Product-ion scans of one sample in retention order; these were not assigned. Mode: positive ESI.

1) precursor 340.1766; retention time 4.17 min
233.0658 57
337.6724 43
340.1771 100

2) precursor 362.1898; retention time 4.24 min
133.0862 23
174.0714 15
177.1079 14
338.1726 13
359.6840 16
360.1733 14
362.1895 100

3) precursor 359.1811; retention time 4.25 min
133.0865 31
145.0164 16
161.0642 29
174.0687 18
177.1097 15
189.0423 17
196.0891 23
205.0905 16
207.0531 21
218.0976 25
233.0673 54
251.0816 21
277.0934 37
303.1081 15
321.1252 20
337.1613 20
337.6713 20
359.1805 100

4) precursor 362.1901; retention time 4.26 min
133.0881 28
189.0451 28
196.0791 31
227.0603 57
359.6854 67
360.1888 50
362.1891 100

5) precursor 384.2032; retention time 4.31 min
133.0844 8
177.1094 12
359.6769 7
381.6971 12
384.2034 100

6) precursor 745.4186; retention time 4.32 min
745.4188 100

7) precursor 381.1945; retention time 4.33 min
133.0858 23
144.0757 18
145.0168 21
161.0639 13
174.0714 13
177.1114 22
189.0436 19
196.0833 18
207.0515 18
218.0973 31
233.0685 15
240.1073 20
251.0776 16
277.0940 18
359.1820 22
359.6801 16
365.1417 25
381.1946 100

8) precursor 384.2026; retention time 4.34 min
251.0755 11
381.6982 12
384.2010 100

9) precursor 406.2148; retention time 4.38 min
133.0854 7
144.0755 10
189.0394 6
403.7050 16
404.2003 8
406.2152 100

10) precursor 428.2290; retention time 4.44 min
133.0856 7
144.0736 5
166.0856 6
177.1103 3
196.0851 4
233.0664 3
277.0930 4
425.2248 6
425.7220 6
426.2243 5
428.2294 100

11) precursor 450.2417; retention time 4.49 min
133.0863 10
144.0776 7
233.0685 6
447.2256 7
447.7375 9
450.2431 100

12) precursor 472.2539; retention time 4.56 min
133.0847 14
144.0759 5
196.0817 6
260.1505 5
469.2487 8
469.7467 6
470.2404 5
472.2559 100

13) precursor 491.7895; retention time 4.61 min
124.0792 36
133.0854 100
144.0761 35
177.1117 69
221.1343 36
277.0967 31

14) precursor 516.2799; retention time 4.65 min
133.0850 16
144.0777 5
166.0894 9
177.1115 7
221.1342 6
513.2739 13
513.7779 6
516.2795 100

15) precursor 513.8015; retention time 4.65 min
133.0850 100
144.0771 41
166.0879 23
177.1087 77
221.1325 26
491.2628 31
511.3978 26

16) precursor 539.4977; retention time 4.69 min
537.3288 100

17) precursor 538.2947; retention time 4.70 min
133.0837 7
144.0757 5
177.1121 4
535.2909 4
535.7765 6
538.2949 100

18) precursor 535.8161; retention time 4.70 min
133.0885 68
144.0754 57
166.0922 58
177.1118 100
178.1174 34
188.1025 35
240.1075 33

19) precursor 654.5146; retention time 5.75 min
654.5140 100

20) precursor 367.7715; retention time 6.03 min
172.1674 28
367.7710 100

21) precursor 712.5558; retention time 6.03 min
712.5549 100

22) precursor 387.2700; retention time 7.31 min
136.9214 12
154.9323 8
172.9429 7
254.2453 5
268.2607 14
387.2693 100

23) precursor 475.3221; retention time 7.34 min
204.0432 4
205.0520 5
432.1282 5
475.3223 100

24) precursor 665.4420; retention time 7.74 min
355.1606 4
665.4411 100

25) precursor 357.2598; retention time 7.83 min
296.2930 100
297.2950 19
298.3001 4
357.2597 27

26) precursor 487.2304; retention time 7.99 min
142.9386 15
313.2741 6
365.1479 10
367.2831 8
383.1534 5
401.1667 11
407.2700 5
419.1727 17
420.1718 7
437.1826 7
487.2297 100

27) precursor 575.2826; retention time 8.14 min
455.3318 12
456.3304 6
495.3182 6
575.2811 100

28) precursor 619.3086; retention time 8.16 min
499.3574 7
500.3601 5
617.3661 3
619.3080 100

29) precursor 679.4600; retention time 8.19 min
677.3717 4
679.4589 100

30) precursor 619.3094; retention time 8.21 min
133.0840 1
499.3580 5
500.3644 2
539.3459 2
617.3683 2
619.3101 100

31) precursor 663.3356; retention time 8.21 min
543.3871 5
544.3778 2
561.4006 2
563.4065 2
583.3771 1
661.4037 1
663.3350 100

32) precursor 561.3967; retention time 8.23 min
280.2628 5
561.3939 100

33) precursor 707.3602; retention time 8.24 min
588.4174 2
605.4193 3
606.4312 3
607.4280 4
608.4189 2
707.3602 100

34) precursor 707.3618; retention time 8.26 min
587.4069 3
605.4235 4
606.4208 2
607.4274 5
705.4731 2
707.3607 100

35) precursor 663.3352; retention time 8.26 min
543.3851 8
563.3927 4
663.3340 100

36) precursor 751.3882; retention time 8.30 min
631.4226 4
650.4575 5
651.4518 5
711.9500 7
749.4834 4
751.3857 100

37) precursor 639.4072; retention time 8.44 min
553.2865 2
639.4073 100

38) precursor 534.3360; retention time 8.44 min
144.0748 5
177.1103 9
377.2162 7
532.3804 5
534.3337 100

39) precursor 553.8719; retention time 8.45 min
133.0829 7
177.1107 8
333.1939 6
551.3530 100
552.3584 38

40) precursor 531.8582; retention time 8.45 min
133.0846 90
144.0751 100
166.0871 44
177.1099 85
188.0974 43
333.1869 66
377.2103 62

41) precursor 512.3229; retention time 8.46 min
133.0838 6
144.0767 8
145.0778 4
177.1110 7
221.1346 4
289.1613 4
333.1831 3
377.2125 6
378.2100 3
509.3203 3
509.8109 4
512.3218 100

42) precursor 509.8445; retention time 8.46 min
133.0856 13
144.0743 6
166.0877 6
177.1098 13
221.1363 8
287.1391 6
289.1630 10
333.1852 14
377.2094 7
385.1637 6
507.3269 100
508.3311 58

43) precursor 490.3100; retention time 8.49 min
133.0874 5
144.0762 4
177.1122 7
333.1846 4
375.1998 4
487.3062 5
487.3616 8
487.7971 3
488.2993 4
488.3618 7
490.3092 100

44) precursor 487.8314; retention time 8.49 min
133.0869 50
166.0891 87
177.1095 100
289.1604 60
333.1858 97
375.2010 59

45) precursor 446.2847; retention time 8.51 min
133.0856 10
443.3339 13
444.3377 20
446.2851 100

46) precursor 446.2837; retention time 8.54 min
133.0850 17
144.0763 13
283.2631 19
443.2758 17
443.3331 19
443.7825 19
444.3376 31
446.2828 100

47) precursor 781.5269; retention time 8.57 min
781.5276 100

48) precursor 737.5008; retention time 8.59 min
737.5005 100

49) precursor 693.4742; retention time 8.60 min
692.8013 1
693.4753 100

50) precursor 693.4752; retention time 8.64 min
693.3869 1
693.4756 100

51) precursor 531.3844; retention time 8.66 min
529.3726 4
531.3849 100

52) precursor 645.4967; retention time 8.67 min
133.0854 94
169.1954 19
177.1122 100
221.1383 26
257.2446 20
265.1692 20
627.4708 30

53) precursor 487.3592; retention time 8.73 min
487.3586 100

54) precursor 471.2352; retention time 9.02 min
142.9371 20
391.2780 4
471.2328 100

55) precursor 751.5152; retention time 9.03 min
751.5154 100

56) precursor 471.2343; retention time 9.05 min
142.9381 20
391.2770 5
471.2341 100

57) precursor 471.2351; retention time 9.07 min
142.9395 11
391.2791 13
471.2321 100

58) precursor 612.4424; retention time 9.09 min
133.0870 18
177.1122 10
183.2106 7
221.1361 8
315.2873 5
415.2550 7
597.4544 10
612.4432 100

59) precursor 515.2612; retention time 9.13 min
142.9382 11
239.1527 3
391.2767 2
395.3119 4
396.3100 4
435.3017 3
515.2606 100

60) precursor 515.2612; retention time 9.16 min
133.0855 9
142.9386 6
177.1138 6
239.1496 8
435.3623 5
513.3513 5
515.2599 100

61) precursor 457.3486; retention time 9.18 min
308.2945 32
309.2950 14
339.3203 5
457.3470 100

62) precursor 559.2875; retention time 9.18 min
133.0877 6
142.9376 8
283.2641 5
439.3419 12
440.3387 5
557.3584 7
559.2877 100

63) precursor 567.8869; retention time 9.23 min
133.0856 100
144.0741 25
166.0859 57
177.1118 82
188.1007 32
221.1366 56
333.1826 26
429.2906 34
491.2796 24

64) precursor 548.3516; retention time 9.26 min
133.0857 7
144.0769 9
166.0889 4
177.1101 4
188.1075 4
333.1824 4
377.2187 5
545.3965 10
546.4122 5
548.3502 100

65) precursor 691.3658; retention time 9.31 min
168.1106 3
571.4081 3
691.3654 100

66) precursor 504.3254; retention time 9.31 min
133.0838 8
144.0751 12
166.0891 7
177.1102 6
188.0996 3
333.1874 6
375.1904 3
377.2135 6
501.3067 3
501.3739 19
502.3795 16
504.3246 100

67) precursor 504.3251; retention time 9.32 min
133.0849 8
144.0773 9
177.1092 5
289.1566 10
333.1888 8
377.2114 6
501.3698 19
502.3756 8
504.3241 100

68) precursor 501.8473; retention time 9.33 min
133.0854 78
135.0986 43
144.0759 66
166.0869 42
175.1014 50
177.1126 100
221.1386 49
289.1553 46
333.1855 97
377.2103 67
413.2965 49
463.2515 41
481.2639 68

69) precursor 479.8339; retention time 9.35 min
131.0705 43
133.0858 100
144.0762 57
166.0890 27
177.1108 60
221.1349 55
289.1602 35
333.1835 45
375.1938 47
377.2093 25
419.2255 35
421.2343 24
437.2365 30

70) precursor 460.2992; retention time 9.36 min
133.0842 11
144.0753 6
375.2007 7
377.2157 8
457.7932 6
460.2988 100

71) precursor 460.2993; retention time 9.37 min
166.0873 5
177.1090 6
331.1671 4
377.2066 6
378.2166 6
437.2307 4
457.2939 4
457.7883 7
460.2981 100

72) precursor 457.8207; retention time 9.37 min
133.0842 100
144.0766 86
177.1110 87
289.1594 74
333.1860 89
377.2126 88

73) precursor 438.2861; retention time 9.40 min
144.0755 23
435.7817 14
438.2815 100

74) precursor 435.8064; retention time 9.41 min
435.2750 79
435.7787 100

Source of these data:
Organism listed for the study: Homo sapiens
MS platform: maXis
Sample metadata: material: child mattress dust; health: asthma
Dataset: Mattress Dust
MassIVE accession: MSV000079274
